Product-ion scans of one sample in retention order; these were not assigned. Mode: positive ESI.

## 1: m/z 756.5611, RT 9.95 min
(175.1339,105) | (184.0736,1675) | (185.0726,86) | (262.2500,150) | (282.2803,110) | (355.1989,131) | (357.2046,81) | (389.2546,74) | (414.2137,240) | (415.2177,68) | (426.2203,100) | (447.2987,79) | (534.4922,70) | (538.4781,75) | (550.4789,144) | (551.4919,68) | (554.5135,246) | (555.5207,86) | (572.5305,150) | (573.4724,84) | (575.5026,222) | (576.4990,376) | (577.5005,130) | (752.5275,595) | (753.5310,3167) | (754.0507,110) | (754.5362,1117) | (756.5597,10000)

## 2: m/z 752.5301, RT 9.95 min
(148.9982,77) | (184.0748,90) | (250.2624,64) | (262.2518,295) | (280.2627,93) | (282.2740,107) | (313.1985,70) | (355.2031,107) | (414.2207,193) | (415.2202,87) | (416.2127,97) | (516.4755,162) | (532.2461,71) | (534.4821,94) | (538.4775,87) | (550.4794,244) | (551.4874,91) | (554.5189,169) | (572.4673,142) | (572.5240,96) | (576.5031,124) | (601.5203,90) | (624.4165,70) | (629.4359,61) | (749.5222,183) | (750.0295,66) | (750.5289,106) | (752.5295,10000)

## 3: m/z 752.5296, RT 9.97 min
(148.9938,102) | (184.0724,72) | (203.0558,65) | (233.2249,63) | (262.2541,196) | (280.2612,59) | (355.1956,74) | (414.2133,155) | (416.2108,64) | (516.4775,120) | (534.4874,88) | (538.4875,81) | (550.4792,102) | (551.4916,57) | (572.4670,183) | (576.5005,131) | (623.4972,75) | (749.5126,126) | (750.0335,60) | (750.5443,190) | (752.5300,10000)

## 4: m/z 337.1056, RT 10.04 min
(337.1053,10000)

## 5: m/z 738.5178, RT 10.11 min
(95.0861,259) | (109.1020,252) | (121.1005,218) | (135.1179,246) | (261.2240,345) | (262.2550,423) | (263.2354,505) | (304.2628,277) | (306.2798,384) | (335.2577,222) | (337.2746,306) | (564.5001,271) | (597.4890,10000) | (598.4919,4498) | (599.4958,1016) | (735.5407,599) | (736.0474,393) | (736.5477,469)

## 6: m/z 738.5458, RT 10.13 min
(81.0706,87) | (95.0863,119) | (107.0853,102) | (109.1017,87) | (121.1009,141) | (123.1173,111) | (133.1011,67) | (135.1167,108) | (261.2220,123) | (262.2523,175) | (263.2377,212) | (304.2598,138) | (306.2802,116) | (335.2581,117) | (337.2764,116) | (597.4888,3350) | (598.4916,1471) | (599.4937,329) | (735.5485,164) | (736.0416,154) | (736.5405,85) | (738.5505,10000)

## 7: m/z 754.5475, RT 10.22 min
(184.0711,133) | (552.4943,102) | (574.4850,180) | (580.5268,67) | (751.5471,169) | (752.0373,138) | (752.5480,72) | (754.5455,10000)

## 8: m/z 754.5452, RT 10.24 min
(184.0739,129) | (261.2198,128) | (313.2732,293) | (314.2790,82) | (335.2582,189) | (385.7591,65) | (552.4905,56) | (573.4868,72) | (574.4825,174) | (575.4868,85) | (580.5228,70) | (751.5403,89) | (752.0358,116) | (754.5450,10000)

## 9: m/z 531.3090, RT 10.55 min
(147.1173,472) | (203.0530,775) | (307.0590,2617) | (363.1199,7212) | (363.1741,667) | (364.1115,1169) | (365.1084,2053) | (419.1820,10000) | (420.1856,3325) | (421.1823,988) | (475.2420,3174) | (476.2498,606)

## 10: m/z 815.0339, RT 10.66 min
(184.0683,212) | (417.2477,247) | (475.2873,390) | (533.3299,362) | (650.4183,196) | (685.6122,327) | (687.6387,189) | (707.4449,238) | (791.5291,406) | (792.0261,212) | (815.0341,10000)

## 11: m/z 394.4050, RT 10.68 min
(170.1544,3440) | (366.4077,427) | (394.4066,10000)

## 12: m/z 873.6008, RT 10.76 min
(115.0732,146) | (117.0957,210) | (157.1221,203) | (186.1264,334) | (215.1461,182) | (233.1832,146) | (331.2097,198) | (389.2516,197) | (447.2967,203) | (563.3732,152) | (564.3792,138) | (575.5023,1215) | (576.5073,397) | (621.4171,246) | (680.4717,238) | (795.5432,187) | (871.4193,143) | (873.6019,10000)

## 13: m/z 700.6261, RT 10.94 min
(95.0877,523) | (109.1004,380) | (113.0415,776) | (183.0391,599) | (239.2406,596) | (240.2414,533) | (263.2367,573) | (280.2504,386) | (282.2772,1818) | (283.2852,639) | (300.2880,4460) | (301.2955,892) | (313.2740,859) | (337.2730,792) | (370.3120,729) | (384.3178,423) | (402.2844,692) | (572.2248,443) | (573.4879,559) | (575.4370,423) | (575.5044,10000) | (576.5067,3572) | (577.5182,782) | (599.5005,799) | (600.5107,466) | (698.4437,669) | (698.9717,509) | (700.6294,2396)

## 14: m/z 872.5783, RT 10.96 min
(87.0457,368) | (157.1230,123) | (200.1222,253) | (203.1286,153) | (229.1392,108) | (359.2033,149) | (417.2464,374) | (418.2435,116) | (475.2885,282) | (533.3284,417) | (534.3384,161) | (575.4958,112) | (591.3745,317) | (592.3831,132) | (649.4109,335) | (650.4174,144) | (707.4585,233) | (708.4541,122) | (765.4984,157) | (823.5505,120) | (849.5671,160) | (850.0524,127) | (870.1082,240) | (870.6075,156) | (872.5775,10000)

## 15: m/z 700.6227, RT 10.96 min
(109.1019,485) | (149.1330,323) | (163.1527,395) | (183.0427,620) | (239.2349,996) | (263.2353,605) | (282.2789,2256) | (283.2829,346) | (298.2727,432) | (300.2889,5317) | (301.2944,974) | (313.2734,1293) | (314.2794,346) | (337.2755,511) | (365.1095,365) | (370.3144,470) | (371.3205,414) | (402.2883,632) | (430.3155,417) | (573.4263,365) | (573.4963,703) | (575.5048,10000) | (576.5102,3613) | (577.5148,834) | (599.5150,646) | (698.4462,1068) | (698.9459,775) | (700.6251,3391)

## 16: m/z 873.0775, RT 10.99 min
(87.0445,153) | (115.0750,135) | (157.1224,246) | (200.1231,274) | (287.1859,157) | (417.2500,151) | (475.2838,338) | (476.2986,157) | (533.3277,219) | (575.5103,290) | (591.3660,164) | (649.4131,233) | (650.4216,235) | (707.4614,273) | (765.4888,274) | (794.0488,155) | (823.5365,362) | (850.5728,205) | (870.0960,207) | (870.5999,274) | (871.1248,205) | (873.0812,10000)

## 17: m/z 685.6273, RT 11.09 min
(105.0725,1620) | (113.0414,553) | (131.0863,485) | (355.2998,754) | (367.3002,617) | (382.3691,822) | (383.3709,543) | (384.3259,7485) | (385.3304,3118) | (386.3432,10000) | (387.3444,2325) | (401.3527,3132) | (402.3521,592) | (403.3701,2129) | (404.3728,720) | (457.1961,607) | (513.2557,1180) | (514.2540,749) | (569.3193,1273) | (570.3237,435) | (625.3965,533) | (626.3869,460) | (647.3632,984) | (667.6137,2834) | (668.6144,1875) | (683.3754,519) | (683.4800,4404) | (683.9785,3420)

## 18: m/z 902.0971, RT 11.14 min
(87.0434,306) | (200.1198,154) | (359.2042,151) | (417.2445,204) | (475.2789,132) | (533.3350,334) | (591.3806,284) | (649.4147,416) | (650.4038,130) | (707.4546,306) | (765.5051,224) | (766.5070,237) | (823.5392,158) | (824.5585,122) | (878.5929,160) | (879.0946,176) | (879.6004,129) | (881.5792,168) | (899.1208,174) | (899.6233,320) | (902.0995,10000)

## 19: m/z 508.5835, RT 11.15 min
(226.2186,570) | (253.2671,939) | (254.1822,359) | (254.2485,6748) | (255.2504,1004) | (270.3104,355) | (271.2731,1527) | (281.2952,1251) | (282.2791,7124) | (283.2809,1327) | (299.3048,1471) | (300.3064,383) | (492.5479,556) | (508.5832,10000)

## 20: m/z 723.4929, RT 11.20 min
(148.9975,10000) | (167.0077,624) | (443.2640,933) | (467.2484,1234) | (573.4865,603) | (575.4991,2356) | (576.5077,1556) | (577.5216,2118) | (578.5256,842) | (595.4640,603) | (597.4889,5220) | (598.4899,1949) | (599.4985,2610) | (600.5121,884) | (601.5162,1613) | (685.4406,667) | (721.4816,1472) | (723.4995,5322)

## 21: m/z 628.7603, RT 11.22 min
(418.2443,441) | (447.2874,471) | (467.3018,441) | (474.3161,856) | (530.3788,958) | (625.3912,421) | (628.7629,10000)

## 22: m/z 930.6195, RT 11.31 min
(87.0456,162) | (117.0909,211) | (157.1203,316) | (200.1176,154) | (206.1410,172) | (359.2023,234) | (417.2488,427) | (475.2898,228) | (533.3362,248) | (591.3692,283) | (649.4017,203) | (707.4650,259) | (765.5024,277) | (823.5388,293) | (881.5754,207) | (928.1364,148) | (930.6183,10000)

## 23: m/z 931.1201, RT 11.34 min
(200.1196,334) | (217.1812,185) | (475.2844,246) | (476.2925,168) | (533.3270,155) | (591.3721,282) | (649.4025,173) | (650.4304,168) | (707.4571,323) | (762.5042,147) | (765.4933,213) | (881.5685,196) | (908.6408,175) | (928.6466,196) | (929.1595,155) | (931.1189,10000)

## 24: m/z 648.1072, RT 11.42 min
(337.1042,516) | (389.2525,248) | (409.2678,299) | (438.2898,245) | (438.7947,264) | (621.4097,248) | (648.1076,10000)

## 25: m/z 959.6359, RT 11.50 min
(959.6420,10000) | (959.9327,331)

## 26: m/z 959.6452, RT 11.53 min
(117.0937,320) | (341.1951,284) | (418.2530,239) | (475.2793,381) | (591.3685,254) | (649.4132,375) | (707.4574,344) | (737.4983,230) | (765.4966,438) | (940.6288,230) | (957.1534,245) | (957.6504,486) | (959.6419,10000)

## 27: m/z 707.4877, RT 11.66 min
(113.0414,445) | (410.3928,1259) | (578.5226,1024) | (639.4966,10000) | (640.5040,4102) | (641.5099,936) | (705.4522,591)

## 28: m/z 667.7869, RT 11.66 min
(409.2709,400) | (467.3074,650) | (667.7869,10000)

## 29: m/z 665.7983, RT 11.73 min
(380.2434,5518) | (389.2489,7095) | (467.3080,5024) | (563.3796,5713) | (651.4342,6406) | (651.7653,10000) | (652.1054,4631) | (652.7805,5073) | (663.5226,5762)

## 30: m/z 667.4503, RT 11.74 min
(300.2876,175) | (389.2476,120) | (409.2692,180) | (438.2889,257) | (467.3027,156) | (505.3363,111) | (525.3609,126) | (533.3404,130) | (563.3700,121) | (651.4360,117) | (652.1119,136) | (652.4427,141) | (662.1803,116) | (664.4869,118) | (665.5207,162) | (667.4517,10000)

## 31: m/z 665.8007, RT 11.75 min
(331.2107,4136) | (389.2531,7642) | (409.2656,7852) | (409.7727,4136) | (438.2862,7437) | (438.7934,5391) | (447.2902,6909) | (505.3342,4502) | (510.5616,7227) | (563.3805,6177) | (651.4361,10000) | (651.7730,7383) | (662.4514,4346) | (663.5115,4868)

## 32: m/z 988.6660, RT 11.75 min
(200.1227,389) | (986.1829,496) | (986.6974,476) | (988.6580,10000)

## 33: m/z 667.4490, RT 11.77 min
(311.2917,168) | (313.1948,132) | (380.2445,147) | (389.2517,159) | (409.2701,207) | (438.2836,179) | (447.2945,182) | (475.2816,147) | (496.3322,232) | (505.3301,141) | (533.3309,118) | (651.4348,170) | (667.4521,10000)

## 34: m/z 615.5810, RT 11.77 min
(612.3947,191) | (615.5820,10000)

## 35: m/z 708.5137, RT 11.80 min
(439.2049,829) | (440.2114,304) | (495.2670,5801) | (496.2733,1464) | (497.2730,285) | (551.3296,9062) | (552.3348,3464) | (553.3405,702) | (607.3925,9971) | (608.3273,309) | (608.3960,4072) | (609.4034,898) | (663.4560,10000) | (664.4578,4314) | (665.4622,983) | (687.4721,229) | (688.4801,294) | (705.4863,327) | (705.7973,316) | (708.5055,339)

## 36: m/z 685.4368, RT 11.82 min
(685.4372,10000)

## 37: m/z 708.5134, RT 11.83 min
(439.2029,732) | (495.2100,359) | (495.2658,5400) | (496.2703,1637) | (497.2723,291) | (551.3297,8188) | (552.3316,2959) | (553.3313,657) | (607.3931,10000) | (608.3958,4207) | (609.3969,645) | (647.4285,244) | (663.4548,8335) | (664.4576,3391) | (665.4658,831) | (687.4753,372) | (691.4103,231)

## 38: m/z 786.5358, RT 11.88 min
(123.0916,1536) | (124.0871,10000) | (125.0839,3186) | (126.1008,542) | (184.0747,1676) | (185.0726,442) | (495.2605,592) | (551.3324,647) | (552.3287,417) | (607.3939,1174) | (608.3888,627) | (663.4530,1310) | (664.4626,562) | (721.4781,492) | (783.5338,542) | (784.4890,1350)

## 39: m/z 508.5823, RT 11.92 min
(113.0418,346) | (256.2627,441) | (280.2575,433) | (298.2706,687) | (299.2719,308) | (506.5727,384) | (508.5821,10000)

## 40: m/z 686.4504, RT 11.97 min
(314.3012,206) | (336.2083,196) | (409.2683,188) | (475.2963,228) | (481.3087,323) | (527.1607,198) | (539.3572,186) | (615.4932,533) | (616.4866,218) | (670.7839,440) | (671.1170,443) | (671.4456,323) | (686.4491,10000)

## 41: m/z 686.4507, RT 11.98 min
(380.2468,358) | (417.2549,319) | (423.2670,248) | (429.2874,228) | (476.3002,237) | (559.5200,311) | (615.4984,1907) | (616.5002,1294) | (617.4998,223) | (670.7753,504) | (671.1284,262) | (671.4512,473) | (671.8022,220) | (683.4371,314) | (686.4488,10000)

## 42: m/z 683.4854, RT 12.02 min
(90.9774,340) | (438.2832,509) | (447.2984,383) | (467.3089,281) | (467.8047,307) | (496.8504,284) | (525.3364,264) | (615.4960,10000) | (616.3948,337) | (616.4999,5610) | (617.5008,945) | (670.7872,489) | (671.1129,317) | (671.4641,370) | (679.4647,284) | (681.4222,334)

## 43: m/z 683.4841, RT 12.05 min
(389.2497,1068) | (409.2638,1261) | (438.2984,948) | (466.3206,773) | (467.3065,1041) | (468.3068,755) | (512.2443,1169) | (525.3495,1068) | (615.4946,10000) | (616.5029,3369) | (617.5028,1528) | (671.4550,930) | (679.4670,1160) | (681.3773,893)

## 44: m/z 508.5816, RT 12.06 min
(250.2514,355) | (280.2685,1199) | (298.2709,756) | (492.5524,576) | (493.5578,383) | (506.5671,553) | (508.5814,10000)

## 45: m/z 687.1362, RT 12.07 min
(175.1335,129) | (380.2476,127) | (409.2645,198) | (438.2947,272) | (438.7930,209) | (447.2869,139) | (496.3295,155) | (615.5058,157) | (616.5031,312) | (670.7749,152) | (671.1199,167) | (685.3096,132) | (685.4391,1407) | (687.1369,10000)

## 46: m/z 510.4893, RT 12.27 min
(256.2617,528) | (280.2668,841) | (281.2675,280) | (298.2760,1076) | (299.2813,344) | (507.3277,352) | (508.5813,10000) | (510.4875,215)

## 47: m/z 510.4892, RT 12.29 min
(256.2627,798) | (262.2543,322) | (280.2627,1083) | (281.2701,359) | (298.2754,1400) | (381.3248,292) | (492.5477,466) | (508.5813,10000) | (510.4819,451)

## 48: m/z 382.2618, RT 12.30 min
(158.0102,4358) | (159.0119,820) | (349.2765,337) | (382.2598,10000)

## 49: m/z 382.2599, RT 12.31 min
(124.0226,249) | (125.0323,249) | (140.9879,236) | (158.0094,5151) | (159.0112,632) | (160.0060,589) | (293.2145,236) | (349.2829,359) | (382.2617,10000)

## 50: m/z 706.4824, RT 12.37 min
(300.2896,217) | (389.2520,252) | (396.3457,217) | (397.3513,247) | (409.2634,237) | (525.3343,195) | (577.5158,262) | (706.4813,10000)

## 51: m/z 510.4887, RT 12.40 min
(257.2677,296) | (280.2649,1000) | (281.2639,325) | (298.2740,1013) | (299.2730,331) | (492.5507,328) | (507.3283,268) | (508.5823,10000) | (510.4865,801)

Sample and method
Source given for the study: food metagenome
Mass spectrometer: maXis
Material: onion
Method: dilution 1x
Dataset: GFOP - subsets - Qemistree
Accession: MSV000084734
